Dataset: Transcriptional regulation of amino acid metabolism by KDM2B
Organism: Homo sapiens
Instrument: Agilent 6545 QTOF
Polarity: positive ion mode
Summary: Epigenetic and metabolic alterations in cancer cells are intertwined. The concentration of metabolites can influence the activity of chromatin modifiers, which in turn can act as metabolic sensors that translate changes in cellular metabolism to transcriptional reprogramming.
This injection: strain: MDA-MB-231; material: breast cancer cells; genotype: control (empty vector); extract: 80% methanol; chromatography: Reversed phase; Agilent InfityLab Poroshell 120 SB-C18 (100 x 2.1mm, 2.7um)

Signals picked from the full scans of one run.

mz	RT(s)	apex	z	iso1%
145.1219	434	2.5e5	-	-
254.1016	435	7.2e5	-	-
455.7358	437	2.1e5	2	58
509.0240	437	1.9e5	-	-
294.1903	437	6.2e5	-	-
341.1161	437	4.2e5	-	-
143.1063	437	2.1e5	-	-
258.1329	437	1.8e5	-	-
243.1331	438	8.6e5	-	-
367.1496	439	2.6e5	1	22
279.1693	439	2.1e5	-	-
138.0911	439	2.0e5	-	-
307.1315	443	9.5e5	1	14
86.0604	445	2.9e5	-	-
402.2323	445	5.3e5	1	15
158.0961	445	3.5e5	-	-
416.2841	446	6.6e5	1	20
685.7105	446	3.9e5	3	103
432.2604	446	3.3e5	-	-
101.0599	446	2.5e5	-	-
514.7857	446	1.9e5	-	-
514.5338	446	1.6e5	2	47
371.2268	447	1.3e6	1	17
176.0930	447	1.8e5	-	-
167.1062	447	1.7e5	-	-
235.1684	447	1.6e5	-	-
583.7504	448	3.3e5	2	45
316.1748	448	2.6e5	-	-
719.8864	448	2.3e5	2	63
513.0129	448	1.8e5	2	31
512.7620	448	1.7e5	2	83
344.2059	448	1.6e5	-	-
718.8249	449	1.9e5	2	88
348.2007	450	7.2e5	1	16
377.1443	450	4.9e5	-	-
127.0389	450	3.0e5	-	-
376.2322	451	7.8e5	-	-
341.1157	451	5.1e5	-	-
770.7331	451	3.8e5	-	-
114.0914	451	3.2e5	-	-
982.7006	451	1.9e5	-	-
982.4974	451	1.8e5	-	-
983.1018	451	1.6e5	-	-
924.8791	452	3.0e5	-	-
660.6276	452	2.7e5	-	-
925.0800	452	2.5e5	-	-
660.9160	452	2.2e5	-	-
770.5661	452	2.2e5	3	130
771.0668	452	2.0e5	-	-
578.4264	452	1.8e5	-	-
578.1758	452	1.8e5	-	-
819.0854	452	1.7e5	-	-
818.9163	452	1.6e5	3	94
925.2804	452	1.6e5	-	-
924.6766	452	3.5e5	-	-
578.3014	452	2.0e5	-	-
982.8998	452	1.6e5	-	-
679.3515	453	1.5e6	-	-
594.1839	453	1.5e6	2	49
594.5584	453	1.2e6	-	-
950.8901	453	1.2e6	-	-
949.8865	453	1.2e6	-	-
1187.6121	453	1.0e6	2	74
678.7795	453	8.4e5	1	33
1187.3602	453	7.6e5	2	108
679.6395	453	5.7e5	-	-
594.0570	453	5.6e5	1	12
1187.1083	453	3.7e5	-	-
279.1696	453	3.7e5	1	22
594.8092	453	3.7e5	-	-
924.4773	453	2.8e5	1	27
660.7712	453	2.4e5	-	-
404.2198	453	2.3e5	2	46
581.5703	453	2.1e5	2	63
594.9347	453	1.9e5	-	-
661.0576	453	1.8e5	-	-
256.0351	453	1.8e5	-	-
791.7416	454	1.2e6	1	53
679.4959	454	9.8e5	-	-
175.9849	454	5.1e5	-	-
272.1483	454	4.1e5	-	-
954.0911	454	3.9e5	-	-
681.7815	454	3.0e5	-	-
300.1799	454	2.9e5	1	19
292.1380	454	2.9e5	-	-
167.0224	454	2.3e5	-	-
581.8214	454	1.9e5	2	48
827.9220	454	1.8e5	3	112
709.9324	454	1.6e5	-	-
149.1169	455	1.1e6	1	7
993.5045	455	2.9e5	-	-
993.7045	455	2.7e5	-	-
261.0352	455	2.7e5	-	-
993.9049	455	2.2e5	-	-
993.3031	455	2.2e5	1	31
954.2891	455	2.1e5	-	-
213.1592	455	1.7e5	-	-
260.1851	455	7.4e5	1	12
828.0855	456	2.2e5	-	-
244.1538	456	1.9e5	-	-
464.3730	457	4.8e5	1	33
320.1697	457	3.3e5	1	16
103.1312	457	2.6e5	-	-
985.5037	457	2.2e5	-	-
821.4193	457	2.2e5	3	74
652.0272	457	1.9e5	3	135
704.0749	457	1.8e5	-	-
953.6940	457	1.4e6	-	-
595.9361	457	1.3e6	2	63
596.3107	457	1.1e6	-	-
681.4968	457	1.1e6	-	-
794.0767	457	9.3e5	1	69
1190.8609	457	4.0e5	2	122
596.1847	458	1.6e6	-	-
952.6907	458	9.9e5	-	-
956.2918	458	9.0e5	1	13
680.7803	458	8.3e5	-	-
797.0777	458	6.8e5	-	-
1191.1144	458	6.2e5	1	20
681.6385	458	5.9e5	-	-
782.8640	458	5.1e5	2	78
595.8085	458	4.9e5	-	-
683.3525	458	4.4e5	-	-
797.4098	458	4.1e5	-	-
596.5602	458	4.0e5	-	-
598.1846	458	3.8e5	-	-
956.8932	458	3.6e5	-	-
598.0595	458	3.6e5	-	-
599.9366	458	2.5e5	-	-
683.0662	458	2.1e5	-	-
959.2928	458	1.9e5	-	-
1190.6108	458	1.8e5	-	-
145.0492	458	1.7e5	-	-
797.7450	458	1.6e5	-	-
599.8113	458	1.6e5	-	-
956.4901	459	6.6e5	1	17
956.6913	459	5.5e5	1	15
956.0884	459	4.9e5	1	32
683.4964	459	4.7e5	-	-
796.9104	459	3.6e5	3	127
1191.6116	459	3.5e5	-	-
683.2086	459	3.2e5	-	-
683.6403	459	2.9e5	-	-
597.9349	459	2.3e5	2	87
598.3093	459	2.0e5	-	-
959.0956	459	1.8e5	-	-
683.7835	459	1.7e5	-	-
796.7417	459	1.6e5	-	-
109.0649	459	1.6e5	-	-
600.0622	459	1.6e5	-	-
288.1797	460	5.3e5	-	-
353.1156	460	4.0e5	1	18
129.0908	460	3.4e5	-	-
955.8908	460	2.1e5	-	-
204.1225	461	4.2e5	-	-
483.2273	461	2.2e5	-	-
648.9111	462	7.6e5	-	-
568.1727	462	6.2e5	-	-
908.0729	462	6.1e5	-	-
649.0545	462	6.1e5	-	-
394.1959	462	5.0e5	1	18
756.8945	462	4.8e5	3	70
1134.8407	462	3.0e5	2	75
592.3156	462	3.0e5	-	-
613.4389	462	2.7e5	-	-
569.8011	462	2.6e5	-	-
649.3398	462	2.6e5	-	-
1134.5890	462	2.5e5	2	127
167.0223	462	2.3e5	-	-
568.4238	462	2.3e5	1	54
569.6752	462	2.3e5	-	-
756.5634	462	2.1e5	-	-
569.5496	462	2.1e5	-	-
576.8027	462	2.1e5	-	-
669.9189	462	1.9e5	-	-
905.4756	462	1.6e6	-	-
904.4706	462	1.5e6	-	-
1131.3413	462	1.4e6	-	-
566.4235	462	1.4e6	-	-
753.8948	462	1.3e6	1	58
647.1978	462	1.2e6	-	-
567.9225	462	1.1e6	-	-
503.1545	462	1.0e6	-	-
567.7973	462	9.7e5	2	34
568.0475	462	9.6e5	-	-
1130.3409	462	9.0e5	-	-
503.0441	462	8.9e5	3	69
566.5511	462	7.1e5	1	25
648.7684	462	6.5e5	-	-
908.2731	462	5.6e5	-	-
649.1973	462	5.4e5	-	-
907.8721	462	4.9e5	1	29
908.4750	462	4.8e5	-	-
756.7272	462	4.0e5	3	121
613.1901	462	3.9e5	-	-
586.1809	462	3.3e5	1	41
648.6258	462	3.2e5	-	-
907.6710	462	2.8e5	1	85
316.2111	462	2.7e5	-	-
980.4969	462	2.7e5	-	-
260.1488	462	2.6e5	-	-
166.0859	462	2.5e5	-	-
980.7004	462	2.4e5	-	-
980.2973	462	2.3e5	-	-
817.0821	462	2.2e5	3	112
700.5008	462	2.2e5	-	-
503.6007	462	2.2e5	-	-
527.6088	462	2.1e5	-	-
613.0641	462	2.0e5	2	104
700.9316	462	2.0e5	-	-
586.3061	462	1.9e5	-	-
669.7755	462	1.8e5	-	-
586.4305	462	1.8e5	-	-
669.6322	462	1.7e5	-	-
650.9131	462	1.7e5	-	-
576.9272	462	1.7e5	-	-
560.4202	462	1.6e5	-	-
981.0977	462	1.6e5	-	-
527.2753	463	1.2e6	-	-
503.2662	463	8.7e5	-	-
502.9318	463	4.3e5	-	-
503.4888	463	3.3e5	-	-
613.3148	463	2.9e5	-	-
817.2488	463	2.7e5	-	-
1186.1106	463	2.4e5	-	-
586.0534	463	2.2e5	2	61
700.6422	463	2.2e5	-	-
700.7867	463	2.0e5	-	-
678.0665	464	1.4e6	-	-
1185.3590	464	1.3e6	-	-
527.0521	464	1.0e6	3	87
1184.3586	464	7.3e5	-	-
593.5595	464	7.3e5	-	-
526.9401	464	5.2e5	-	-
587.3044	464	2.0e5	-	-
576.6759	464	1.8e5	-	-
527.1638	464	1.2e6	-	-
341.1156	464	7.8e5	1	20
527.4974	464	5.4e5	-	-
905.8769	464	2.6e5	-	-
795.4105	464	2.2e5	-	-
185.1168	464	2.1e5	-	-
787.7372	464	1.8e5	-	-
588.2648	464	1.6e5	-	-
958.8682	464	1.6e5	-	-
567.4245	464	1.6e5	-	-
951.2864	465	1.1e6	1	19
792.9063	465	1.0e6	-	-
951.4859	465	9.2e5	1	16
594.9325	465	9.1e5	-	-
679.7793	465	8.7e5	-	-
951.0895	465	7.2e5	1	28
792.7420	465	7.2e5	3	109
679.9220	465	7.1e5	-	-
595.0578	465	5.8e5	-	-
595.1823	465	5.1e5	-	-
793.2411	465	4.6e5	-	-
680.0652	465	3.8e5	-	-
371.2062	465	3.2e5	2	30
680.2080	465	3.0e5	-	-
595.4329	465	2.7e5	-	-
375.2227	465	2.3e5	-	-
493.1947	465	2.3e5	-	-
596.6837	465	2.2e5	-	-
980.8989	465	2.2e5	-	-
910.8752	465	1.9e5	-	-
793.5749	465	1.9e5	-	-
945.0805	465	1.9e5	-	-
680.3515	465	1.9e5	-	-
795.5766	465	1.8e5	-	-
564.0447	465	1.6e5	-	-
682.0673	465	1.6e5	-	-
528.8312	465	1.6e5	-	-
951.6876	466	7.0e5	-	-
951.8896	466	3.6e5	-	-
954.2897	466	3.0e5	-	-
366.2012	466	2.5e5	-	-
595.3086	466	2.1e5	-	-
524.2530	467	1.3e6	1	26
357.0875	467	3.6e5	-	-
681.9242	467	2.2e5	-	-
1188.6105	467	1.9e5	2	87
1188.3599	467	1.6e5	2	130
465.5287	467	1.6e5	-	-
620.0352	467	7.5e5	3	82
584.9328	467	6.2e5	3	55
679.6366	467	5.4e5	-	-
792.5773	467	4.7e5	-	-
792.4100	467	2.9e5	-	-
540.2471	467	2.8e5	-	-
277.6349	467	2.4e5	-	-
876.8945	467	2.2e5	2	80
594.8073	468	6.9e5	-	-
950.8886	468	6.3e5	-	-
679.4943	468	5.9e5	-	-
594.6838	468	4.7e5	-	-
594.5600	468	3.7e5	-	-
950.6902	468	3.1e5	-	-
679.3522	468	2.7e5	-	-
679.2092	468	2.5e5	-	-
246.1327	468	2.1e5	-	-
954.4927	468	2.1e5	-	-
950.4903	468	1.8e5	-	-
954.6911	468	1.8e5	-	-
817.3916	468	1.7e5	1	48
596.9346	468	1.6e5	-	-
596.8104	469	2.4e5	-	-
792.2435	469	1.6e5	-	-
277.1180	471	5.7e5	-	-
376.2329	471	4.5e5	1	19
155.1062	471	2.3e5	-	-
492.7708	471	1.7e5	2	63
373.2433	471	2.1e5	-	-
446.2588	473	3.2e5	1	18
415.2528	474	1.0e6	1	21
460.3105	474	5.8e5	1	22
476.2870	474	3.3e5	1	24
149.9970	474	1.8e5	-	-
412.2085	474	1.8e5	1	26
120.0809	474	3.6e5	-	-
493.1958	474	2.3e5	1	28
206.0806	475	4.3e5	1	13
167.1063	475	2.0e5	-	-
172.9768	476	4.2e5	-	-
285.9437	476	4.1e5	-	-
286.1640	476	3.7e5	1	16
314.1954	476	3.0e5	1	14
803.3915	476	1.8e5	2	74
344.2057	476	1.8e5	1	21
274.1642	477	1.5e6	1	14
302.1954	477	1.0e6	1	16
252.5748	477	2.2e5	-	-
316.1749	477	2.2e5	1	23
667.0923	478	5.1e5	2	47
666.8414	478	4.6e5	2	95
248.1487	478	4.1e5	-	-
888.7863	478	2.9e5	3	131
255.1220	478	2.0e5	-	-
457.2529	479	4.5e5	2	43
217.1067	479	4.5e5	-	-
527.2947	479	2.5e5	-	-
308.7902	479	2.3e5	2	49
527.0947	479	2.1e5	-	-
439.5806	479	1.8e5	-	-
427.9105	479	1.8e5	-	-
527.4953	479	1.7e5	-	-
188.1277	480	4.0e5	-	-
233.1853	480	3.3e5	-	-
113.0597	480	3.2e5	-	-
186.1121	480	2.3e5	-	-
231.1696	480	1.8e5	-	-
285.6091	481	7.2e5	-	-
212.5983	481	5.1e5	-	-
269.1375	481	2.0e5	-	-
410.1732	482	9.0e5	1	21
698.3707	482	2.0e5	2	88
257.1378	482	1.9e5	-	-
424.1892	482	1.8e5	1	24
279.1700	483	1.4e6	-	-
688.2976	484	4.1e5	1	32
848.3860	484	7.0e5	2	95
177.1118	484	2.3e5	-	-
258.1330	484	1.9e5	-	-
368.1624	485	2.0e5	-	-
213.1116	485	1.6e5	-	-
176.1429	486	1.9e5	-	-
346.1852	486	2.3e5	1	17
602.3215	488	3.0e5	3	104
527.1795	488	2.4e5	1	24
208.0964	488	2.0e5	-	-
238.1065	489	2.6e5	-	-
607.3131	489	1.6e5	2	70
599.3457	489	4.6e5	2	67
231.1221	490	2.0e5	-	-
239.1273	490	1.7e5	-	-
257.1855	491	2.6e5	-	-
288.1947	491	2.5e5	-	-
266.1588	491	2.5e5	-	-
481.2113	491	2.3e5	1	27
475.2384	491	2.9e5	1	25
342.2378	491	2.5e5	1	19
717.1110	491	2.0e5	-	-
716.8600	491	1.6e5	2	124
192.1954	492	1.6e6	1	11
236.1122	492	6.6e5	1	11
264.1434	492	2.6e5	1	13
529.2291	493	3.5e5	1	26
777.8823	493	1.9e5	2	52
778.1338	493	1.7e5	-	-
392.1611	494	6.1e5	1	18
364.2325	494	2.6e5	1	25
451.2545	494	2.6e5	1	20
337.1753	495	2.8e5	1	19
218.1382	496	4.0e5	-	-
784.5294	496	2.9e5	-	-
226.1586	496	3.6e5	-	-
735.7470	496	1.9e5	-	-
905.2271	497	2.5e5	-	-
490.2858	497	2.1e5	1	30
784.6655	497	2.1e5	-	-
